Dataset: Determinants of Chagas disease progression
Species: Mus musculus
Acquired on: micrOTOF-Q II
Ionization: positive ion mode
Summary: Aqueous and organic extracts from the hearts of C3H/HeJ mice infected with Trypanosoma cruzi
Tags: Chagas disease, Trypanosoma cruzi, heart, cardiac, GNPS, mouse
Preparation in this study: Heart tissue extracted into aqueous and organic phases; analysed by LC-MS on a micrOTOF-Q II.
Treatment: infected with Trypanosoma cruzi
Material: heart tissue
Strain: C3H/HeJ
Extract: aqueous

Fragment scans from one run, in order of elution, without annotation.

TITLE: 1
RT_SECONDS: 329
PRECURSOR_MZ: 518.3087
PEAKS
184.0757, Intensität 100
459.2468, Intensität 41
460.2514, Intensität 19
125.0042, Intensität 11
313.2726, Intensität 9
146.9869, Intensität 5
104.1095, Intensität 5
240.1096, Intensität 4
497.3450, Intensität 3
461.2459, Intensität 3
END

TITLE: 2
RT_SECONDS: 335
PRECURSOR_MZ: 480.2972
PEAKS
339.2906, Intensität 100
308.2953, Intensität 16
184.0765, Intensität 13
340.2974, Intensität 12
125.0011, Intensität 10
104.1087, Intensität 9
341.2952, Intensität 5
121.1059, Intensität 5
98.9828, Intensität 4
316.0049, Intensität 3
327.8768, Intensität 3
309.3115, Intensität 3
95.0921, Intensität 3
166.0614, Intensität 2
464.3386, Intensität 2
END

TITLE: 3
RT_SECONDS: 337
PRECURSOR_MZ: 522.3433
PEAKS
184.0754, Intensität 100
104.1085, Intensität 25
504.3435, Intensität 17
339.2911, Intensität 12
125.0016, Intensität 11
258.1115, Intensität 7
505.3446, Intensität 6
185.0790, Intensität 5
445.2650, Intensität 2
END

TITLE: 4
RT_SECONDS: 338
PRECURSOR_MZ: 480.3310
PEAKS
184.0794, Intensität 100
104.1084, Intensität 86
240.1031, Intensität 77
124.9998, Intensität 76
339.2862, Intensität 44
126.0230, Intensität 23
308.2958, Intensität 17
END

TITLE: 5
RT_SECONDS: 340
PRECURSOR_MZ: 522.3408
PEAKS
184.0752, Intensität 100
104.1081, Intensität 27
339.2924, Intensität 18
125.0048, Intensität 16
504.3440, Intensität 8
185.0758, Intensität 7
258.1075, Intensität 7
291.1628, Intensität 5
505.3446, Intensität 5
340.2966, Intensität 4
105.1120, Intensität 4
337.2716, Intensität 3
END

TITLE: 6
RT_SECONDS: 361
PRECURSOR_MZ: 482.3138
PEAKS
341.3043, Intensität 100
342.3097, Intensität 27
310.3101, Intensität 17
311.3120, Intensität 6
343.3075, Intensität 3
312.3175, Intensität 2
216.0655, Intensität 2
313.2745, Intensität 2
END

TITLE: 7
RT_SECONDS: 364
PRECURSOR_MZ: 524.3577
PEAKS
184.0761, Intensität 100
104.1081, Intensität 23
506.3602, Intensität 15
341.3047, Intensität 13
125.0019, Intensität 10
258.1108, Intensität 8
185.0756, Intensität 5
507.3592, Intensität 5
342.3040, Intensität 4
447.2868, Intensität 4
105.1118, Intensität 3
END

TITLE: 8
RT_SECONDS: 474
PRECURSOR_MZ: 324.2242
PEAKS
268.1699, Intensität 100
269.1791, Intensität 46
256.1703, Intensität 42
120.0825, Intensität 29
241.1462, Intensität 27
266.1846, Intensität 26
267.1631, Intensität 26
309.2108, Intensität 24
211.1364, Intensität 22
296.2357, Intensität 21
252.1447, Intensität 20
294.1840, Intensität 20
210.1274, Intensität 20
224.1436, Intensität 17
238.1574, Intensität 13
257.1711, Intensität 12
297.2313, Intensität 11
160.0859, Intensität 10
147.0814, Intensität 9
121.1023, Intensität 9
253.1474, Intensität 9
254.1594, Intensität 9
END

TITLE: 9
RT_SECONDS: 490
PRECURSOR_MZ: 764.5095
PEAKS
623.4958, Intensität 100
184.0757, Intensität 90
624.4995, Intensität 46
313.2762, Intensität 26
625.5088, Intensität 20
239.2381, Intensität 15
354.2734, Intensität 14
761.8474, Intensität 13
119.0868, Intensität 12
95.0870, Intensität 10
355.2877, Intensität 9
762.1667, Intensität 9
117.0676, Intensität 9
761.5022, Intensität 9
760.8483, Intensität 8
762.5270, Intensität 8
282.2768, Intensität 8
337.2689, Intensität 7
124.9999, Intensität 7
314.2746, Intensität 7
185.0784, Intensität 6
760.5085, Intensität 6
END

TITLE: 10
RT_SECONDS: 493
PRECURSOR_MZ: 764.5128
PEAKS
623.5020, Intensität 100
624.4997, Intensität 34
184.0754, Intensität 25
761.5123, Intensität 18
354.2829, Intensität 14
764.5156, Intensität 13
625.5098, Intensität 13
454.2760, Intensität 12
762.1923, Intensität 12
385.2696, Intensität 12
130.0794, Intensität 11
239.2377, Intensität 10
760.5167, Intensität 10
313.2760, Intensität 10
131.0884, Intensität 9
117.0708, Intensität 9
282.2794, Intensität 8
760.8393, Intensität 8
95.0886, Intensität 7
119.0865, Intensität 7
125.0003, Intensität 7
505.3068, Intensität 7
END

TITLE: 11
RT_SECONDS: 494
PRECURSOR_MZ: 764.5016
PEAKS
623.4999, Intensität 100
184.0739, Intensität 47
624.5037, Intensität 41
354.2759, Intensität 23
385.2706, Intensität 20
131.0824, Intensität 18
625.5104, Intensität 18
105.0699, Intensität 14
760.8364, Intensität 14
313.2753, Intensität 12
282.2778, Intensität 8
86.0979, Intensität 7
723.6862, Intensität 6
159.1127, Intensität 6
295.2337, Intensität 6
507.3816, Intensität 6
296.1655, Intensität 6
762.7356, Intensität 6
192.0979, Intensität 5
338.6976, Intensität 5
761.8232, Intensität 5
97.0611, Intensität 5
END

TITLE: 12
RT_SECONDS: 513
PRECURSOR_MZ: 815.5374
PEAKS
184.0731, Intensität 100
447.2905, Intensität 55
389.2542, Intensität 54
679.4509, Intensität 52
621.4301, Intensität 45
563.3676, Intensität 39
737.5065, Intensität 39
302.2082, Intensität 39
785.0771, Intensität 39
293.2114, Intensität 38
273.1758, Intensität 37
619.3947, Intensität 32
622.4221, Intensität 31
795.5363, Intensität 31
771.0125, Intensität 30
554.3614, Intensität 29
782.0615, Intensität 29
796.4059, Intensität 28
175.1294, Intensität 28
327.8525, Intensität 28
373.2172, Intensität 28
561.3594, Intensität 28
END

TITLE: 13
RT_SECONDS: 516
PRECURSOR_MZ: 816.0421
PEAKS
184.0753, Intensität 100
814.2319, Intensität 64
447.2901, Intensität 63
359.2023, Intensität 53
389.2470, Intensität 44
679.4650, Intensität 41
813.6072, Intensität 41
194.8651, Intensität 39
811.4048, Intensität 36
158.1270, Intensität 35
438.2534, Intensität 35
505.3383, Intensität 35
133.0870, Intensität 34
451.0363, Intensität 34
605.5322, Intensität 34
183.1825, Intensität 32
737.4824, Intensität 31
506.3578, Intensität 28
277.2212, Intensität 27
812.6180, Intensität 24
END

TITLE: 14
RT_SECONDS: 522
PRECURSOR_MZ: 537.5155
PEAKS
282.2851, Intensität 100
283.2868, Intensität 19
299.3067, Intensität 15
281.3003, Intensität 14
251.0435, Intensität 6
310.3098, Intensität 4
372.8012, Intensität 4
307.1180, Intensität 4
300.3134, Intensität 3
284.2949, Intensität 2
498.3243, Intensität 2
327.3394, Intensität 2
END

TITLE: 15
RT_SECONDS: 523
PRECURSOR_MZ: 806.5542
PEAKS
184.0774, Intensität 100
185.0785, Intensität 9
125.0023, Intensität 6
621.4023, Intensität 4
766.2815, Intensität 4
474.9719, Intensität 4
496.3445, Intensität 4
731.1198, Intensität 4
214.2436, Intensität 3
186.0779, Intensität 3
804.8878, Intensität 3
795.5021, Intensität 3
803.9463, Intensität 2
804.1930, Intensität 2
END

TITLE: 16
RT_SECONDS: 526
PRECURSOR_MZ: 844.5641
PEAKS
505.3356, Intensität 100
215.1533, Intensität 62
273.7046, Intensität 62
842.6097, Intensität 61
390.2543, Intensität 61
842.9199, Intensität 58
184.0744, Intensität 57
842.1866, Intensität 56
563.3743, Intensität 54
302.2091, Intensität 50
589.4880, Intensität 50
331.2325, Intensität 47
621.4043, Intensität 44
117.0924, Intensität 43
795.5538, Intensität 42
679.4559, Intensität 41
655.2040, Intensität 37
206.1478, Intensität 36
784.8322, Intensität 35
724.4982, Intensität 35
447.2970, Intensität 34
841.9276, Intensität 34
END

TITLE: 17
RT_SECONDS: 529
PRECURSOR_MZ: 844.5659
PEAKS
842.9010, Intensität 100
842.6308, Intensität 71
621.4158, Intensität 64
841.9217, Intensität 64
842.1103, Intensität 59
842.2576, Intensität 53
841.5648, Intensität 41
505.3318, Intensität 37
795.5260, Intensität 36
538.6727, Intensität 35
447.2878, Intensität 35
679.4606, Intensität 35
683.1030, Intensität 33
206.1530, Intensität 32
277.2084, Intensität 32
551.5085, Intensität 30
244.1788, Intensität 29
387.2400, Intensität 29
254.9487, Intensität 28
589.4797, Intensität 27
390.2365, Intensität 26
680.4607, Intensität 25
END

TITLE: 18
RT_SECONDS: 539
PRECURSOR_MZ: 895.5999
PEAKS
891.6019, Intensität 100
892.7151, Intensität 65
453.2598, Intensität 56
666.4581, Intensität 56
892.2887, Intensität 55
375.2312, Intensität 50
452.2697, Intensität 49
828.5804, Intensität 45
491.3146, Intensität 41
317.2029, Intensität 40
613.4437, Intensität 40
782.4976, Intensität 33
389.2429, Intensität 32
END

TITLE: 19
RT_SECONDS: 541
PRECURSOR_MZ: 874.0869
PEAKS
795.5434, Intensität 100
872.2453, Intensität 66
737.5065, Intensität 62
680.4570, Intensität 61
563.3809, Intensität 54
621.4122, Intensität 54
853.5781, Intensität 54
184.0824, Intensität 53
679.4444, Intensität 46
505.3361, Intensität 43
389.2678, Intensität 42
447.2899, Intensität 37
807.4019, Intensität 37
738.5062, Intensität 35
796.5996, Intensität 35
736.4886, Intensität 29
800.9769, Intensität 29
448.2950, Intensität 27
869.4434, Intensität 26
313.2128, Intensität 25
END

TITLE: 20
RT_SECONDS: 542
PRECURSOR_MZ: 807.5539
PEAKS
184.0749, Intensität 100
125.0053, Intensität 11
805.1783, Intensität 5
END

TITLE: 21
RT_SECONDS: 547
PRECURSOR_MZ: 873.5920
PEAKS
791.6293, Intensität 100
781.7598, Intensität 79
495.3416, Intensität 77
563.3660, Intensität 51
679.4483, Intensität 47
END

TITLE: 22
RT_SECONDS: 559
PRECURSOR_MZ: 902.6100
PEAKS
902.6207, Intensität 100
900.6516, Intensität 3
900.1393, Intensität 2
175.1293, Intensität 2
389.2668, Intensität 2
302.2007, Intensität 2
779.5136, Intensität 2
244.1824, Intensität 2
575.4943, Intensität 2
898.8318, Intensität 2
795.5427, Intensität 2
899.8345, Intensität 2
390.2565, Intensität 2
505.3410, Intensität 1
345.1929, Intensität 1
215.1427, Intensität 1
767.9703, Intensität 1
898.5756, Intensität 1
360.2650, Intensität 1
689.8962, Intensität 1
894.9088, Intensität 1
302.7068, Intensität 1
END

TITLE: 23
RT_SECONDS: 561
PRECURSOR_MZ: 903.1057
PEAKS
737.4944, Intensität 100
505.3441, Intensität 88
389.2436, Intensität 82
795.5506, Intensität 77
900.1983, Intensität 72
853.5895, Intensität 70
901.0622, Intensität 68
549.4886, Intensität 61
563.3942, Intensität 58
622.4310, Intensität 58
900.7129, Intensität 53
738.5268, Intensität 51
677.4670, Intensität 44
898.3012, Intensität 44
END
